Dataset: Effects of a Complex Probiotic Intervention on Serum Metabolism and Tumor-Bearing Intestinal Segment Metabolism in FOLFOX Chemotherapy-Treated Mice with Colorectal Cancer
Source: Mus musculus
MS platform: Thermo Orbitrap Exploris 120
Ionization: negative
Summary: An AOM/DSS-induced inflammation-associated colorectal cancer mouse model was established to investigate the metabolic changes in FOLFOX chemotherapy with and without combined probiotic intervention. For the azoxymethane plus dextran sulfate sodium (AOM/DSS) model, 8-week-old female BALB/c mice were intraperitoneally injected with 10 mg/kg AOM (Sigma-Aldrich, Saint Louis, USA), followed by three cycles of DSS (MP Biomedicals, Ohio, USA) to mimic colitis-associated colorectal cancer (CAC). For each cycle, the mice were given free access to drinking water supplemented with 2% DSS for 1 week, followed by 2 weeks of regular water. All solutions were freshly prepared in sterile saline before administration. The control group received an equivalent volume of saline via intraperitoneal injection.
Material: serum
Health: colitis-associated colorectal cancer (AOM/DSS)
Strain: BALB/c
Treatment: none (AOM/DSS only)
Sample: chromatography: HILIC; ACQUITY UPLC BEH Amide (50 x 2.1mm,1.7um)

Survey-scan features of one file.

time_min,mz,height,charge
3.44,662.906,8.7e4,-
3.44,781.860,7.5e4,-
3.44,426.960,6.2e4,-
3.45,220.118,8.8e5,-
3.45,286.972,5.7e5,1
3.45,146.082,3.2e5,-
3.45,204.970,3.1e5,-
3.45,622.914,3.0e5,-
3.45,352.944,2.6e5,-
3.45,556.942,1.7e5,-
3.45,569.932,1.7e5,-
3.45,540.911,1.4e5,-
3.45,581.912,1.3e5,-
3.45,528.931,1.3e5,-
3.45,182.988,1.1e5,-
3.45,642.910,1.1e5,-
3.45,474.939,1.1e5,1
3.45,716.897,1.1e5,-
3.45,695.892,1.0e5,-
3.45,347.032,1.0e5,-
3.45,736.893,9.5e4,-
3.45,634.894,8.9e4,-
3.45,834.842,7.8e4,-
3.45,613.889,7.3e4,-
3.45,789.877,7.2e4,-
3.45,560.907,7.0e4,-
3.45,580.903,6.6e4,-
3.45,164.977,6.2e4,-
3.45,998.847,6.1e4,-
3.45,957.846,5.7e4,-
3.45,904.864,5.2e4,-
3.45,507.925,5.1e4,-
3.45,887.823,4.9e4,-
3.45,842.859,4.2e4,-
3.45,188.939,4.1e4,-
3.45,813.839,3.5e4,-
3.45,907.823,3.2e4,-
3.45,122.024,3.1e4,-
3.46,156.990,2.0e5,-
3.46,392.937,1.1e5,-
3.46,646.875,1.0e5,-
3.46,310.934,8.3e4,-
3.46,458.908,6.3e4,-
3.46,262.954,5.7e4,-
3.46,344.957,5.7e4,-
3.46,895.841,5.7e4,-
3.46,740.858,4.7e4,-
3.46,760.854,4.2e4,-
3.46,376.905,3.4e4,-
3.46,309.279,3.3e4,-
3.47,875.842,6.1e4,-
3.47,1022.808,5.7e4,-
3.47,793.840,5.6e4,-
3.47,858.804,4.9e4,-
3.47,683.099,4.4e4,-
3.47,705.418,4.3e4,-
3.47,770.381,3.4e4,-
3.47,846.823,3.4e4,-
3.47,854.842,3.4e4,-
3.48,981.807,6.4e4,-
3.48,916.845,6.4e4,-
3.48,928.825,3.8e4,-
3.48,203.022,3.2e4,-
3.48,993.790,3.1e4,-
3.48,811.384,2.0e4,-
3.50,321.146,4.2e4,-
3.50,671.900,2.1e4,-
3.51,286.059,1.4e6,-
3.51,368.062,3.2e5,-
3.51,239.076,2.8e5,-
3.51,146.957,3.5e4,-
3.52,173.092,7.7e4,-
3.52,146.972,3.5e4,-
3.52,234.975,2.6e4,-
3.52,679.919,2.2e4,-
3.53,249.996,3.8e5,-
3.53,121.029,3.6e5,-
3.53,341.108,1.9e5,-
3.53,404.103,8.3e4,-
3.53,718.385,2.7e4,-
3.53,597.916,1.9e4,-
3.55,393.083,4.7e4,-
3.56,630.959,4.0e4,-
3.56,146.959,3.9e4,-
3.56,614.929,3.6e4,-
3.56,626.936,2.2e4,-
3.56,472.002,2.1e4,-
3.57,535.956,2.8e4,-
3.57,630.901,2.1e4,-
3.59,217.119,6.9e4,-
3.59,162.939,3.9e4,-
3.60,224.023,1.6e5,-
3.60,225.064,1.4e5,-
3.60,299.100,1.2e5,-
3.60,971.485,5.3e4,2
3.60,466.953,3.9e4,-
3.60,970.477,3.0e4,2
3.60,577.969,3.0e4,-
3.60,654.920,2.5e4,-
3.60,532.926,2.4e4,-
3.60,712.963,1.9e4,-
3.61,548.955,5.2e4,-
3.61,495.964,3.7e4,-
3.61,696.930,2.8e4,-
3.61,173.009,2.8e4,-
3.61,606.941,2.4e4,-
3.61,638.889,2.1e4,-
3.61,511.995,2.0e4,-
3.62,108.093,5.0e4,-
3.62,159.066,3.1e4,-
3.62,524.994,2.4e4,-
3.64,272.882,2.0e4,-
3.65,150.031,6.2e4,-
3.65,637.079,2.6e4,-
3.65,232.978,2.3e4,-
3.65,345.068,2.2e4,-
3.65,765.025,2.1e4,-
3.65,685.001,2.0e4,-
3.65,767.003,1.9e4,-
3.67,313.930,4.2e4,-
3.67,146.958,3.7e4,-
3.67,167.931,3.2e4,-
3.67,187.061,2.3e4,-
3.67,266.089,2.2e4,-
3.68,145.061,1.6e6,-
3.68,743.042,3.4e4,-
3.68,706.983,2.0e4,-
3.69,115.003,3.5e5,-
3.69,661.040,8.1e4,1
3.69,579.037,6.9e4,1
3.69,577.058,5.4e4,-
3.69,683.022,5.2e4,-
3.69,497.035,3.6e4,-
3.69,519.016,3.2e4,-
3.69,437.013,2.1e4,-
3.69,442.157,2.0e4,-
3.69,228.068,2.0e4,-
3.69,759.015,1.9e4,-
3.71,413.052,1.1e5,-
3.71,495.055,8.6e4,1
3.71,473.073,8.5e4,1
3.71,391.070,7.5e4,1
3.71,555.076,4.9e4,-
3.71,309.067,4.8e4,-
3.71,477.118,4.7e4,-
3.71,559.121,4.6e4,-
3.71,581.103,4.5e4,-
3.71,601.019,4.2e4,-
3.71,747.087,3.6e4,-
3.71,395.115,3.5e4,-
3.71,371.042,3.2e4,-
3.71,499.100,3.2e4,-
3.71,677.013,3.1e4,-
3.71,641.124,3.0e4,-
3.71,665.085,2.7e4,-
3.71,429.025,2.7e4,-
3.71,511.028,2.6e4,-
3.71,616.993,2.5e4,-
3.71,595.011,2.5e4,-
3.71,453.044,2.4e4,-
3.71,663.106,2.3e4,-
3.71,698.995,2.1e4,-
3.71,593.032,2.0e4,-
3.72,249.046,8.6e4,-
3.72,331.049,7.0e4,-
3.72,417.097,2.2e4,-
3.72,289.039,2.2e4,-
3.73,118.050,8.9e5,1
3.73,215.032,1.3e5,-
3.73,249.015,4.4e4,-
3.73,283.028,3.7e4,-
3.73,246.013,3.1e4,-
3.73,229.043,2.2e4,-
3.73,245.113,2.1e4,-
3.73,266.999,2.1e4,-
3.73,159.029,2.0e4,-
3.74,284.098,8.2e5,-
3.74,298.113,7.8e5,-
3.74,127.051,5.9e5,-
3.74,182.022,4.4e5,-
3.74,128.035,2.1e5,-
3.74,135.029,2.1e5,-
3.74,154.062,2.0e5,-
3.74,195.050,1.9e5,-
3.74,327.232,1.8e5,1
3.74,480.122,1.6e5,-
3.74,123.902,1.6e5,-
3.74,164.038,1.5e5,-
3.74,274.990,1.4e5,-
3.74,737.223,1.2e5,-
3.74,146.059,1.2e5,-
3.74,339.056,1.1e5,-
3.74,399.004,1.0e5,-
3.74,484.166,1.0e5,-
3.74,119.017,8.1e4,-
3.74,566.169,8.0e4,-
3.74,165.040,7.4e4,-
3.74,200.032,7.3e4,-
3.74,311.108,6.5e4,-
3.74,119.034,6.4e4,-
